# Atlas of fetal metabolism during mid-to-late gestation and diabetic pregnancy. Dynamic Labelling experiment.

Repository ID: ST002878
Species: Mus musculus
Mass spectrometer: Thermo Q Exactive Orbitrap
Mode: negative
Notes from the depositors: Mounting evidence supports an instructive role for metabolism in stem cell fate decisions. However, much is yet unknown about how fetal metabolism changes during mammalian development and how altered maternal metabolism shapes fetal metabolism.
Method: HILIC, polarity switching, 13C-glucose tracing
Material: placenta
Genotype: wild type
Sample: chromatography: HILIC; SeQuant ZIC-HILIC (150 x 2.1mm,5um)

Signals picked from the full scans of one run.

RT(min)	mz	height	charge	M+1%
9.02	447.0605	1.9e5	1	16
9.02	258.9907	1.4e5	-	-
9.02	304.0595	8.3e4	-	-
9.02	469.0421	6.4e4	-	-
9.02	158.9424	6.3e4	-	-
9.02	300.8835	3.4e4	-	-
9.02	480.9981	2.9e4	-	-
9.02	545.0366	2.8e4	-	-
9.02	589.0007	2.8e4	-	-
9.02	280.8811	2.3e4	-	-
9.02	525.0481	2.1e4	-	-
9.02	316.8573	1.3e4	-	-
9.08	536.0660	1.5e5	1	19
9.08	203.1023	1.1e5	-	-
9.08	180.5203	1.1e5	-	-
9.08	267.5297	2.7e4	-	-
9.08	772.2156	2.5e4	-	-
9.08	200.9849	2.4e4	-	-
9.08	103.0385	1.3e4	-	-
9.08	236.9201	1.2e4	-	-
9.08	186.1121	1.2e4	-	-
9.13	175.0233	1.0e5	-	-
9.13	282.0831	8.1e4	-	-
9.13	406.0128	7.7e4	-	-
9.13	365.0590	5.9e4	-	-
9.13	482.0074	5.7e4	-	-
9.13	150.0404	4.7e4	-	-
9.13	198.9351	3.7e4	-	-
9.13	503.9892	3.7e4	-	-
9.13	427.9945	3.3e4	-	-
9.13	400.0047	2.3e4	-	-
9.13	525.9711	2.0e4	-	-
9.13	307.9938	1.8e4	-	-
9.13	367.0653	1.2e4	-	-
9.19	281.0032	6.4e4	-	-
9.19	378.9795	4.9e4	-	-
9.19	212.9532	3.2e4	-	-
9.19	160.9605	3.2e4	-	-
9.19	383.9986	3.2e4	-	-
9.19	263.0405	3.1e4	-	-
9.19	168.9797	2.6e4	-	-
9.19	196.9274	1.8e4	-	-
9.19	460.0258	1.6e4	-	-
9.19	240.1422	1.0e4	-	-
9.19	229.0704	9.9e3	-	-
9.25	209.0288	1.9e5	1	7
9.25	198.9996	9.5e4	-	-
9.25	298.0225	5.2e4	-	-
9.25	356.9977	3.7e4	-	-
9.25	252.9230	3.5e4	-	-
9.25	336.9984	3.3e4	-	-
9.25	73.9127	2.3e4	-	-
9.25	373.0983	2.2e4	-	-
9.25	351.0557	1.9e4	-	-
9.25	259.0104	1.6e4	-	-
9.25	140.9850	1.5e4	-	-
9.25	94.9821	1.3e4	-	-
9.25	166.9558	1.3e4	-	-
9.25	285.0221	1.2e4	-	-
9.31	549.9497	1.7e5	-	-
9.31	323.0271	1.3e5	-	-
9.31	625.9446	7.3e4	-	-
9.31	647.9263	6.3e4	-	-
9.31	349.0525	6.0e4	-	-
9.31	103.0021	4.9e4	-	-
9.31	669.9087	4.8e4	-	-
9.31	543.9417	4.3e4	-	-
9.31	158.9233	4.0e4	-	-
9.31	226.0376	3.5e4	-	-
9.31	318.0929	3.5e4	-	-
9.31	359.9874	3.3e4	-	-
9.31	118.9970	3.1e4	-	-
9.31	593.9132	3.0e4	-	-
9.31	565.9234	2.9e4	-	-
9.31	149.0076	2.2e4	-	-
9.31	564.0607	1.9e4	-	-
9.31	254.0328	1.9e4	-	-
9.31	347.0578	1.7e4	-	-
9.31	215.0546	1.6e4	-	-
9.31	312.8897	1.6e4	-	-
9.31	175.0608	1.6e4	-	-
9.31	136.9898	1.4e4	-	-
9.31	187.1072	1.4e4	-	-
9.31	169.0855	1.2e4	-	-
9.37	424.9750	1.1e5	-	-
9.37	571.9313	5.6e4	-	-
9.37	308.9770	5.5e4	-	-
9.37	271.9988	4.0e4	-	-
9.37	446.9569	4.0e4	-	-
9.37	307.1498	3.7e4	-	-
9.37	210.9999	3.6e4	-	-
9.37	297.0689	3.0e4	-	-
9.37	522.9506	1.7e4	-	-
9.37	347.9859	1.1e4	-	-
9.42	102.0545	2.0e5	-	-
9.42	190.0342	1.9e5	-	-
9.42	317.0975	1.4e5	-	-
9.42	605.1907	4.6e4	1	26
9.42	288.0825	4.5e4	-	-
9.42	763.1876	4.2e4	1	30
9.42	261.0716	3.9e4	-	-
9.42	243.0610	2.8e4	-	-
9.42	785.1708	2.2e4	-	-
9.42	370.8706	2.1e4	-	-
9.42	468.9384	2.1e4	-	-
9.42	155.1061	1.3e4	-	-
9.42	330.8787	1.1e4	-	-
9.48	224.9144	1.2e5	-	-
9.48	687.1935	9.5e4	1	27
9.48	73.9136	5.7e4	-	-
9.48	294.9023	4.7e4	-	-
9.48	264.9072	4.7e4	-	-
9.48	545.1697	4.3e4	-	-
9.48	991.6866	4.1e4	-	-
9.48	567.1513	4.0e4	-	-
9.48	991.8876	3.8e4	-	-
9.48	991.4863	3.8e4	-	-
9.48	310.8763	3.6e4	-	-
9.48	587.1803	3.5e4	-	-
9.48	304.8996	3.3e4	-	-
9.48	589.1333	2.6e4	-	-
9.48	825.9040	2.4e4	3	126
9.48	171.9588	2.0e4	-	-
9.48	992.0873	1.8e4	-	-
9.48	220.9171	1.8e4	-	-
9.48	807.1520	1.8e4	-	-
9.48	671.2314	1.7e4	-	-
9.48	170.0806	1.6e4	-	-
9.48	226.9795	1.6e4	-	-
9.48	425.1280	1.4e4	-	-
9.48	386.8449	1.3e4	-	-
9.48	74.0251	1.2e4	-	-
9.48	97.0392	1.1e4	-	-
9.48	386.1805	9.8e3	-	-
9.48	162.0473	9.5e3	-	-
9.54	742.0650	2.0e5	1	27
9.54	274.1398	1.3e5	-	-
9.54	162.9590	1.3e5	-	-
9.54	188.9378	1.1e5	-	-
9.54	204.9118	7.6e4	-	-
9.54	113.0228	5.8e4	-	-
9.54	244.9045	5.2e4	-	-
9.54	302.1457	4.3e4	-	-
9.54	334.8947	4.2e4	-	-
9.54	826.0705	3.6e4	3	82
9.54	110.9684	3.0e4	-	-
9.54	216.9328	3.0e4	-	-
9.54	991.2852	2.8e4	-	-
9.54	155.9453	2.5e4	-	-
9.54	277.9234	2.3e4	-	-
9.54	229.0452	2.2e4	-	-
9.54	767.2427	2.2e4	-	-
9.54	150.9608	2.2e4	-	-
9.54	400.8665	2.1e4	-	-
9.54	215.0457	2.1e4	-	-
9.54	174.9531	2.0e4	-	-
9.54	350.8684	1.9e4	-	-
9.54	312.9127	1.9e4	-	-
9.54	238.9277	1.9e4	-	-
9.54	268.9233	1.8e4	-	-
9.54	304.0774	1.7e4	-	-
9.54	237.9308	1.7e4	-	-
9.54	166.0595	1.6e4	-	-
9.54	377.9812	1.6e4	-	-
9.54	221.0651	1.6e4	-	-
9.54	220.9348	1.5e4	-	-
9.54	258.9021	1.4e4	-	-
9.54	178.9325	1.3e4	-	-
9.54	320.8939	9.7e3	-	-
9.59	228.9304	1.7e5	-	-
9.59	309.5052	1.2e5	-	-
9.59	232.9233	7.9e4	-	-
9.59	338.0648	5.4e4	-	-
9.59	173.9559	3.9e4	-	-
9.59	620.0170	3.9e4	-	-
9.59	868.2905	1.7e4	-	-
9.59	156.9426	1.4e4	-	-
9.59	134.9715	1.4e4	-	-
9.65	206.9661	8.3e4	-	-
9.65	337.0428	4.9e4	-	-
9.65	228.9479	3.4e4	-	-
9.65	423.9910	3.2e4	-	-
9.65	247.0559	1.9e4	-	-
9.71	210.9708	1.9e5	-	-
9.71	236.0220	1.3e5	-	-
9.71	285.0717	1.1e5	-	-
9.71	270.9379	8.8e4	-	-
9.71	287.9521	8.0e4	-	-
9.71	313.0027	6.8e4	-	-
9.71	366.9249	5.6e4	-	-
9.71	208.9344	5.0e4	-	-
9.71	138.9859	4.8e4	-	-
9.71	209.9747	4.1e4	-	-
9.71	322.0429	3.4e4	-	-
9.71	289.9481	3.0e4	-	-
9.71	240.8790	2.9e4	-	-
9.71	348.9149	2.8e4	-	-
9.77	194.9353	1.7e5	-	-
9.77	204.9975	1.5e5	-	-
9.77	285.9619	1.4e5	-	-
9.77	105.0178	9.2e4	-	-
9.77	116.9814	6.2e4	-	-
9.77	96.9627	6.1e4	-	-
9.77	332.0291	4.9e4	-	-
9.77	243.0168	4.3e4	-	-
9.77	610.0541	4.0e4	-	-
9.77	229.9506	3.8e4	-	-
9.77	262.9618	3.2e4	-	-
9.77	304.9338	2.7e4	-	-
9.77	398.0144	1.6e4	-	-
9.77	199.1324	1.4e4	-	-
9.77	108.0439	1.4e4	-	-
9.77	140.0449	1.3e4	-	-
9.82	338.0470	2.1e5	-	-
9.82	226.9404	1.6e5	-	-
9.82	829.0586	1.2e5	1	36
9.82	288.9580	1.1e5	-	-
9.82	677.0871	1.1e5	1	25
9.82	775.0558	1.0e5	1	21
9.82	296.0621	9.8e4	-	-
9.82	649.0971	9.7e4	-	-
9.82	138.9690	9.5e4	-	-
9.82	851.0412	8.9e4	-	-
9.82	162.9559	7.4e4	-	-
9.82	366.9349	7.0e4	-	-
9.82	665.0650	5.8e4	-	-
9.82	478.0849	5.3e4	-	-
9.82	152.7866	5.2e4	-	-
9.82	254.0769	5.2e4	-	-
9.82	333.0267	5.0e4	-	-
9.82	671.0791	4.4e4	-	-
9.82	318.0928	4.4e4	-	-
9.82	873.0240	4.4e4	-	-
9.82	307.0788	4.1e4	-	-
9.82	143.0445	3.5e4	-	-
9.82	152.5330	3.5e4	-	-
9.82	158.0806	3.3e4	-	-
9.82	131.0348	2.8e4	-	-
9.82	326.0415	2.6e4	-	-
9.82	819.0190	2.6e4	-	-
9.82	297.0813	2.5e4	-	-
9.82	122.0341	2.4e4	-	-
9.82	693.0613	2.1e4	-	-
9.82	699.0693	2.1e4	-	-
9.82	147.0661	1.7e4	-	-
9.82	269.2475	1.3e4	-	-
9.82	72.0076	1.2e4	-	-
9.88	667.0615	1.1e5	1	54
9.88	611.0897	1.0e5	-	-
9.88	797.0375	3.9e4	-	-
9.88	895.0057	2.4e4	-	-
9.88	192.0215	2.1e4	-	-
9.88	74.9892	2.0e4	-	-
9.88	791.0295	2.0e4	-	-
9.88	253.0851	1.7e4	-	-
9.88	91.9198	1.7e4	-	-
9.88	156.0108	1.7e4	-	-
9.88	250.1437	1.6e4	-	-
9.88	126.0544	1.4e4	-	-
9.88	199.0961	1.3e4	-	-
9.88	199.0055	1.3e4	-	-
9.88	152.9847	1.3e4	-	-
9.88	205.1583	1.2e4	-	-
9.88	343.0644	1.2e4	-	-
9.93	98.9627	1.8e5	-	-
9.93	97.9579	1.7e5	-	-
9.93	319.5649	1.5e5	2	31
9.93	336.8572	1.4e5	-	-
9.93	196.9218	1.3e5	-	-
9.93	238.8900	1.2e5	-	-
9.93	218.9038	1.0e5	-	-
9.93	254.9100	8.4e4	-	-
9.93	253.9129	8.2e4	-	-
9.93	232.8819	7.9e4	-	-
9.93	330.8904	6.9e4	-	-
9.93	456.8045	6.9e4	-	-
9.93	134.9143	6.7e4	-	-
9.93	254.9025	6.1e4	-	-
9.93	176.9319	6.0e4	-	-
9.93	925.2316	6.0e4	1	36
9.93	175.9354	5.9e4	-	-
9.93	395.0858	5.8e4	-	-
9.93	308.0466	5.7e4	-	-
9.93	218.9431	5.1e4	-	-
9.93	236.8917	4.7e4	-	-
9.93	325.5180	4.7e4	-	-
9.93	276.5567	4.1e4	-	-
9.93	336.8670	4.0e4	-	-
9.93	120.9361	3.8e4	-	-
9.93	358.8488	2.5e4	-	-
9.93	286.0024	2.4e4	-	-
9.93	171.0758	2.2e4	-	-
9.93	114.9566	1.6e4	-	-
9.93	218.9120	1.3e4	-	-
9.93	199.0598	1.3e4	-	-
9.99	260.8720	1.7e5	-	-
9.99	224.9049	1.7e5	-	-
9.99	139.0054	1.1e5	-	-
9.99	273.0369	5.9e4	-	-
9.99	264.8978	5.7e4	-	-
9.99	175.9970	5.6e4	-	-
9.99	300.8645	4.9e4	-	-
9.99	238.8995	4.9e4	-	-
9.99	260.8816	4.6e4	-	-
9.99	652.0431	4.3e4	-	-
9.99	174.9069	3.5e4	-	-
9.99	243.0609	2.9e4	-	-
9.99	849.2458	2.3e4	-	-
9.99	307.9843	2.3e4	-	-
9.99	136.9898	2.0e4	-	-
9.99	277.1830	1.3e4	-	-
10.05	124.0058	1.3e5	-	-
10.05	205.0339	3.6e4	-	-
10.05	374.9846	2.9e4	-	-
10.05	125.8987	9.8e3	-	-
10.10	173.1280	2.1e4	-	-
10.10	122.0339	1.5e4	-	-
10.10	201.9847	9.3e3	-	-
10.16	162.9587	1.9e5	-	-
10.16	224.9144	1.0e5	-	-
10.16	264.9072	5.3e4	-	-
10.16	158.9425	4.1e4	-	-
10.16	304.8996	4.0e4	-	-
10.16	198.9351	3.6e4	-	-
10.16	240.8883	2.3e4	-	-
10.16	307.9937	1.9e4	-	-
10.16	929.2954	1.9e4	-	-
10.16	280.8810	1.8e4	-	-
10.16	300.8835	1.7e4	-	-
10.16	196.9273	1.7e4	-	-
10.16	216.9271	1.6e4	-	-
10.16	246.8966	1.4e4	-	-
10.16	440.8585	1.2e4	-	-
10.16	236.9201	1.2e4	-	-
10.16	267.9567	1.1e4	-	-
10.16	220.8984	1.0e4	-	-
10.16	207.9355	1.0e4	-	-
10.16	180.9246	9.9e3	-	-
10.16	386.8450	9.5e3	-	-
10.16	483.9448	8.7e3	-	-
10.22	232.9233	1.4e5	-	-
10.22	336.0145	1.0e5	-	-
10.22	155.9453	4.2e4	-	-
10.22	174.9532	3.8e4	-	-
10.22	166.9735	3.6e4	-	-
10.22	463.9642	3.3e4	-	-
10.22	156.9426	2.7e4	-	-
10.22	166.0164	2.6e4	-	-
10.22	196.0271	2.6e4	-	-
10.22	238.9277	2.0e4	-	-
10.22	357.9964	1.6e4	-	-
10.22	167.9428	1.2e4	-	-
10.22	286.8891	9.8e3	-	-
10.22	122.9053	9.0e3	-	-
10.27	173.9559	5.7e4	1	14
10.27	275.0163	5.6e4	1	22
10.27	989.3160	5.6e4	1	34
10.27	625.1833	3.7e4	-	-
10.27	292.8903	1.7e4	-	-
10.27	234.9200	1.3e4	-	-
10.27	166.0455	1.3e4	-	-
10.27	260.1281	8.1e3	-	-
10.27	184.0602	7.9e3	-	-
10.33	626.0488	1.9e5	1	32
10.33	648.0308	9.2e4	1	27
10.33	304.5400	9.1e4	-	-
10.33	303.0349	8.0e4	2	34
10.33	220.5035	6.6e4	-	-
10.33	293.0437	4.6e4	-	-
10.33	670.0121	4.3e4	-	-
10.33	629.0588	3.5e4	-	-
10.33	632.0691	3.5e4	-	-
10.33	691.9947	2.4e4	-	-
10.33	166.0599	2.0e4	-	-
10.33	304.0383	1.9e4	-	-
10.33	746.0079	1.9e4	-	-
10.33	599.0945	1.8e4	-	-
10.33	651.0408	1.7e4	-	-
10.33	724.0258	1.6e4	-	-
10.33	201.0756	1.2e4	-	-
10.33	307.1497	1.0e4	-	-
10.33	386.1804	9.7e3	-	-
10.33	310.9006	9.4e3	-	-
10.33	198.0767	9.3e3	-	-
10.33	145.0127	8.7e3	-	-
10.33	119.0235	8.3e3	-	-
10.33	140.0449	8.1e3	-	-
10.39	463.9966	1.2e5	1	12
10.39	362.0491	1.1e5	-	-
10.39	485.9795	6.0e4	-	-
10.39	507.9604	3.8e4	-	-
10.39	150.0404	1.7e4	-	-
10.39	343.0620	1.1e4	-	-
10.39	116.9813	9.6e3	-	-
10.39	160.0500	9.2e3	-	-
10.39	96.9911	8.8e3	-	-
10.39	127.0385	8.6e3	-	-
10.39	854.1257	7.3e3	-	-
10.44	162.9587	2.0e5	-	-
10.44	402.9930	1.4e5	-	-
